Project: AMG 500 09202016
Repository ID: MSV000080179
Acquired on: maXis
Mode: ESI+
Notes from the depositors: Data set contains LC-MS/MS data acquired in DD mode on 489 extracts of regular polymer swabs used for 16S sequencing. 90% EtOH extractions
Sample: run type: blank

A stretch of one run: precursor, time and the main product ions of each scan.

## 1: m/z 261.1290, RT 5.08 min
pic 185.1311 / 113; pic 196.9767 / 76; pic 236.8874 / 101; pic 261.1328 / 999

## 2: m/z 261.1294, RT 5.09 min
pic 149.1309 / 82; pic 192.8881 / 58; pic 200.0897 / 140; pic 202.0816 / 70; pic 224.8694 / 94; pic 252.7933 / 94; pic 259.1129 / 91; pic 261.1310 / 999

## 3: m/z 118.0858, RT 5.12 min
pic 94.9458 / 207; pic 118.0858 / 999

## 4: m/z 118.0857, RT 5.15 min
pic 76.9297 / 99; pic 118.0848 / 999

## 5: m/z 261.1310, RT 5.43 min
pic 214.0436 / 58; pic 226.8875 / 107; pic 259.1112 / 70; pic 261.1283 / 999

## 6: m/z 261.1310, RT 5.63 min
pic 98.0676 / 93; pic 165.0094 / 119; pic 170.0938 / 122; pic 233.8966 / 147; pic 242.8718 / 129; pic 261.1281 / 999

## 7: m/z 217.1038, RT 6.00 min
pic 89.2905 / 84; pic 104.0634 / 118; pic 191.8360 / 55; pic 217.1027 / 999

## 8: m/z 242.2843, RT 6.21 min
pic 85.1019 / 256; pic 163.1136 / 87; pic 184.9522 / 62; pic 242.2858 / 999

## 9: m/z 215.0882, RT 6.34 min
pic 101.0581 / 131; pic 133.0747 / 103; pic 141.0992 / 148; pic 157.1083 / 48; pic 175.0836 / 62; pic 215.0876 / 999

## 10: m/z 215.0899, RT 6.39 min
pic 214.2169 / 140; pic 215.0883 / 999

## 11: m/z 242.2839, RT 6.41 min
pic 239.1331 / 107; pic 242.2834 / 999

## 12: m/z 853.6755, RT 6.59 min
pic 99.0777 / 11; pic 117.0715 / 10; pic 185.1294 / 7; pic 233.1767 / 9; pic 243.1551 / 9; pic 245.9425 / 8; pic 281.1400 / 7; pic 283.2262 / 9; pic 283.2690 / 25; pic 283.7122 / 9; pic 284.2713 / 8; pic 299.9284 / 7; pic 302.8204 / 9; pic 310.9670 / 10; pic 311.3046 / 22; pic 312.2979 / 11; pic 328.0529 / 8; pic 381.1219 / 8; pic 443.2993 / 10; pic 470.0314 / 8; pic 477.4611 / 9; pic 535.2267 / 7; pic 538.5142 / 7; pic 551.4828 / 8; pic 573.8485 / 12; pic 603.6530 / 8; pic 807.9988 / 11; pic 809.0168 / 7; pic 815.1060 / 9; pic 846.9361 / 7; pic 849.7136 / 25; pic 850.6509 / 9; pic 850.7642 / 15; pic 850.9728 / 8; pic 852.0508 / 9; pic 853.6749 / 999

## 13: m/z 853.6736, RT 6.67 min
pic 150.1391 / 5; pic 170.0555 / 7; pic 262.2012 / 6; pic 283.2655 / 30; pic 284.2636 / 28; pic 293.0878 / 7; pic 310.6936 / 6; pic 311.2471 / 8; pic 311.2943 / 45; pic 312.2999 / 41; pic 411.1659 / 6; pic 539.3493 / 7; pic 555.9166 / 5; pic 557.2901 / 8; pic 563.9667 / 5; pic 570.4160 / 6; pic 597.4207 / 15; pic 598.4376 / 5; pic 770.5086 / 5; pic 780.4950 / 5; pic 784.4684 / 5; pic 808.0355 / 12; pic 849.7264 / 21; pic 850.7318 / 18; pic 853.6757 / 999

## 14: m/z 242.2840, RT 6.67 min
pic 85.0985 / 999; pic 200.1933 / 713

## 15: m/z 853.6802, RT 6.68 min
pic 87.0455 / 8; pic 261.1299 / 5; pic 279.0731 / 5; pic 283.2634 / 14; pic 284.2671 / 14; pic 310.2700 / 6; pic 311.2921 / 21; pic 312.2982 / 40; pic 325.9586 / 5; pic 570.4006 / 8; pic 808.0099 / 8; pic 849.7213 / 30; pic 850.0334 / 6; pic 850.7210 / 10; pic 851.5104 / 8; pic 853.6763 / 999

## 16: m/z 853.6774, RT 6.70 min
pic 85.1033 / 6; pic 87.0439 / 5; pic 159.0904 / 6; pic 166.8218 / 6; pic 283.2651 / 27; pic 284.2655 / 15; pic 291.9471 / 6; pic 306.2770 / 5; pic 310.1396 / 5; pic 311.2957 / 39; pic 312.3025 / 6; pic 314.2749 / 6; pic 315.1186 / 5; pic 315.2651 / 5; pic 411.9424 / 5; pic 647.7720 / 9; pic 765.6684 / 6; pic 791.6425 / 8; pic 794.9670 / 6; pic 849.7256 / 18; pic 851.5342 / 9; pic 851.6968 / 5; pic 851.8418 / 6; pic 853.6765 / 999

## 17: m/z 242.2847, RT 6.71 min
pic 107.0840 / 75; pic 182.1592 / 103; pic 186.1011 / 103; pic 242.2860 / 999

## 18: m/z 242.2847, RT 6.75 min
pic 127.1483 / 138; pic 242.2847 / 999

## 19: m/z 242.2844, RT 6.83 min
pic 113.1340 / 102; pic 242.2814 / 999

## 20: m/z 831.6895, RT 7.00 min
pic 283.2622 / 999; pic 284.2653 / 170; pic 311.2948 / 922; pic 312.2989 / 182

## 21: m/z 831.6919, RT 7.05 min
pic 283.2627 / 999; pic 284.2661 / 224; pic 311.2946 / 916; pic 312.2986 / 254

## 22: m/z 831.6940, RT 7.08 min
pic 283.2635 / 944; pic 284.2669 / 163; pic 311.2944 / 999; pic 312.2971 / 221

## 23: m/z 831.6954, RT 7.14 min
pic 283.2623 / 999; pic 284.2678 / 177; pic 311.2948 / 864; pic 312.2987 / 152

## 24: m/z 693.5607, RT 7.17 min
pic 139.0782 / 15; pic 144.0788 / 8; pic 147.1206 / 10; pic 157.0922 / 10; pic 173.1351 / 12; pic 175.1470 / 11; pic 239.2143 / 16; pic 282.2313 / 7; pic 282.8217 / 8; pic 283.2606 / 71; pic 286.8105 / 7; pic 293.2222 / 11; pic 309.2778 / 13; pic 312.3218 / 12; pic 313.2751 / 11; pic 314.2737 / 10; pic 323.3091 / 12; pic 388.3323 / 7; pic 398.3571 / 10; pic 419.3665 / 10; pic 479.6783 / 12; pic 503.9083 / 11; pic 522.5283 / 7; pic 549.4741 / 10; pic 550.4954 / 17; pic 550.5502 / 8; pic 551.5038 / 17; pic 552.5137 / 35; pic 674.2070 / 9; pic 679.6060 / 11; pic 683.3469 / 7; pic 687.8906 / 8; pic 690.4595 / 10; pic 690.5875 / 10; pic 691.4597 / 14; pic 693.5624 / 999

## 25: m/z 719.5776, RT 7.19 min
pic 80.0536 / 7; pic 81.0719 / 13; pic 87.0436 / 11; pic 99.0823 / 11; pic 117.0907 / 15; pic 122.1027 / 8; pic 152.1091 / 14; pic 173.1552 / 11; pic 206.2627 / 12; pic 241.2181 / 11; pic 249.1574 / 13; pic 255.1152 / 13; pic 294.2816 / 9; pic 297.2882 / 7; pic 308.2858 / 10; pic 309.2777 / 127; pic 326.3014 / 19; pic 339.2875 / 14; pic 384.7311 / 16; pic 416.3280 / 14; pic 440.3572 / 9; pic 490.6818 / 14; pic 523.3865 / 9; pic 550.5103 / 12; pic 575.4288 / 9; pic 575.5032 / 16; pic 579.7029 / 10; pic 658.3975 / 13; pic 701.4940 / 5; pic 709.6807 / 7; pic 716.5549 / 6; pic 716.8563 / 8; pic 717.5091 / 6; pic 719.5795 / 999

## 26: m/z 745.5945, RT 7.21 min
pic 108.0847 / 19; pic 117.0912 / 23; pic 137.0580 / 8; pic 137.1057 / 8; pic 159.1649 / 10; pic 166.0959 / 11; pic 166.1227 / 9; pic 175.1425 / 13; pic 184.0733 / 9; pic 195.0855 / 9; pic 206.1279 / 8; pic 215.1807 / 9; pic 253.2943 / 12; pic 269.2404 / 8; pic 276.1317 / 7; pic 298.3030 / 10; pic 306.2813 / 7; pic 309.2869 / 8; pic 310.2756 / 23; pic 317.2242 / 7; pic 323.0616 / 9; pic 325.2240 / 11; pic 327.2869 / 7; pic 349.2555 / 9; pic 373.3644 / 8; pic 431.3737 / 7; pic 435.3176 / 9; pic 474.9601 / 8; pic 489.5012 / 7; pic 541.4014 / 9; pic 577.5045 / 7; pic 715.6826 / 7; pic 727.4860 / 8; pic 743.4891 / 16; pic 743.5392 / 14; pic 745.5967 / 999

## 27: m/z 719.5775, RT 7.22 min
pic 81.0657 / 9; pic 85.0998 / 10; pic 87.0466 / 12; pic 98.0679 / 11; pic 101.0265 / 11; pic 109.1026 / 9; pic 115.1104 / 9; pic 117.0877 / 10; pic 119.0954 / 10; pic 121.0695 / 9; pic 147.1110 / 13; pic 167.0897 / 12; pic 176.1356 / 10; pic 200.2017 / 11; pic 230.1731 / 12; pic 234.1478 / 7; pic 240.1463 / 8; pic 257.2195 / 9; pic 275.2175 / 9; pic 282.2873 / 20; pic 283.2750 / 9; pic 284.2632 / 8; pic 299.2545 / 8; pic 309.2816 / 102; pic 310.2848 / 19; pic 313.2722 / 17; pic 323.2798 / 12; pic 385.3611 / 8; pic 401.3975 / 7; pic 469.0278 / 9; pic 476.8568 / 9; pic 522.3302 / 10; pic 549.4827 / 9; pic 603.3035 / 10; pic 717.4767 / 15; pic 719.5771 / 999

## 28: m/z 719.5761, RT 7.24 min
pic 81.0727 / 16; pic 83.0472 / 6; pic 95.0899 / 15; pic 125.1321 / 11; pic 145.1000 / 15; pic 151.1131 / 13; pic 173.1487 / 11; pic 277.2184 / 9; pic 284.2634 / 11; pic 299.2438 / 10; pic 300.2024 / 8; pic 309.2785 / 117; pic 310.2844 / 28; pic 326.3071 / 7; pic 328.3209 / 12; pic 340.2504 / 10; pic 340.2915 / 9; pic 342.2695 / 12; pic 388.1993 / 10; pic 393.2386 / 9; pic 411.3098 / 8; pic 446.1220 / 8; pic 456.3512 / 14; pic 461.1064 / 14; pic 463.3502 / 10; pic 537.3012 / 9; pic 539.4437 / 11; pic 548.5426 / 6; pic 551.5070 / 8; pic 575.4828 / 7; pic 577.5153 / 12; pic 688.5932 / 7; pic 709.6503 / 6; pic 710.8356 / 8; pic 716.5013 / 7; pic 719.5778 / 999

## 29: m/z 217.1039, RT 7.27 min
pic 145.1027 / 101; pic 217.1041 / 999

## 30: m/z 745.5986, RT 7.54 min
pic 117.0905 / 20; pic 142.0263 / 6; pic 175.0755 / 6; pic 175.1324 / 10; pic 186.1158 / 5; pic 283.2649 / 6; pic 306.2832 / 7; pic 309.2781 / 8; pic 310.2855 / 12; pic 313.2745 / 8; pic 579.2495 / 6; pic 603.5397 / 16; pic 604.5431 / 10; pic 742.6614 / 7; pic 745.5983 / 999

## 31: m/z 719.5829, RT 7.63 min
pic 117.0900 / 11; pic 119.0835 / 6; pic 163.1449 / 7; pic 233.1773 / 6; pic 267.1687 / 6; pic 283.2584 / 13; pic 299.2589 / 7; pic 308.2937 / 14; pic 309.2781 / 151; pic 310.2833 / 16; pic 551.4901 / 7; pic 577.5240 / 53; pic 578.5186 / 13; pic 579.5220 / 12; pic 699.6027 / 7; pic 717.5486 / 6; pic 719.5801 / 999

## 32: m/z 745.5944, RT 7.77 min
pic 87.0414 / 7; pic 99.0805 / 13; pic 101.0980 / 8; pic 142.0270 / 6; pic 151.0764 / 9; pic 157.1025 / 7; pic 157.1203 / 8; pic 158.0755 / 5; pic 175.1326 / 14; pic 189.1608 / 6; pic 215.1001 / 5; pic 233.1756 / 11; pic 235.1717 / 6; pic 244.1624 / 10; pic 309.2744 / 9; pic 310.2746 / 6; pic 311.2518 / 5; pic 313.0132 / 5; pic 340.2429 / 6; pic 580.2534 / 6; pic 603.5291 / 19; pic 605.5493 / 5; pic 691.6436 / 9; pic 725.5796 / 5; pic 743.6642 / 6; pic 745.5944 / 999

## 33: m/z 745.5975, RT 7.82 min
pic 81.0710 / 13; pic 87.0424 / 41; pic 99.0816 / 15; pic 108.0846 / 29; pic 109.1040 / 17; pic 115.1110 / 27; pic 117.0900 / 72; pic 121.0925 / 14; pic 135.1148 / 24; pic 137.0600 / 17; pic 137.1093 / 20; pic 142.0992 / 12; pic 146.1115 / 15; pic 165.0898 / 51; pic 189.1287 / 14; pic 195.1556 / 18; pic 203.1062 / 13; pic 247.8263 / 14; pic 258.1341 / 13; pic 297.2795 / 14; pic 303.3129 / 14; pic 308.2938 / 18; pic 309.2783 / 19; pic 310.2733 / 40; pic 313.1625 / 21; pic 326.9862 / 14; pic 420.2952 / 13; pic 429.3761 / 14; pic 433.2440 / 17; pic 463.3406 / 15; pic 551.4550 / 14; pic 603.5239 / 33; pic 604.5508 / 20; pic 605.5352 / 16; pic 742.6296 / 20; pic 745.5956 / 999

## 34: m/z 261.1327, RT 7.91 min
pic 204.1106 / 115; pic 259.1046 / 146; pic 261.1332 / 999

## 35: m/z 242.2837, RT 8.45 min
pic 85.1015 / 70; pic 242.2856 / 999

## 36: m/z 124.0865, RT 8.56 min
pic 123.0979 / 141; pic 124.0857 / 999

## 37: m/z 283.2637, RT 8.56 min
pic 89.0611 / 110; pic 98.1027 / 110; pic 175.1501 / 78; pic 183.1786 / 125; pic 195.1350 / 149; pic 209.1914 / 102; pic 221.1981 / 137; pic 223.2486 / 141; pic 234.0121 / 51; pic 240.2710 / 102; pic 255.2056 / 106; pic 265.2477 / 125; pic 278.1552 / 125; pic 283.2626 / 999

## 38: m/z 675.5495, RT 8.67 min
pic 117.0957 / 28; pic 137.1266 / 18; pic 297.8669 / 20; pic 309.2781 / 429; pic 310.2796 / 45; pic 675.5527 / 999

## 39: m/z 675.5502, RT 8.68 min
pic 93.0740 / 12; pic 96.0884 / 11; pic 109.1008 / 12; pic 123.1226 / 13; pic 147.1150 / 22; pic 251.1573 / 16; pic 281.2422 / 11; pic 283.2635 / 35; pic 293.2081 / 13; pic 309.2780 / 265; pic 309.3205 / 17; pic 310.2722 / 22; pic 311.2480 / 13; pic 395.3470 / 12; pic 567.8412 / 11; pic 631.5120 / 11; pic 675.5535 / 999

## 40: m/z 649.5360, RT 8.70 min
pic 115.0746 / 22; pic 146.1155 / 21; pic 147.0852 / 21; pic 259.2350 / 18; pic 281.2391 / 25; pic 283.2645 / 445; pic 284.2617 / 31; pic 309.2772 / 245; pic 310.2719 / 21; pic 395.3215 / 18; pic 405.3616 / 21; pic 445.3747 / 21; pic 577.7219 / 18; pic 586.6329 / 18; pic 632.6356 / 32; pic 646.5405 / 22; pic 647.4326 / 52; pic 649.5365 / 999
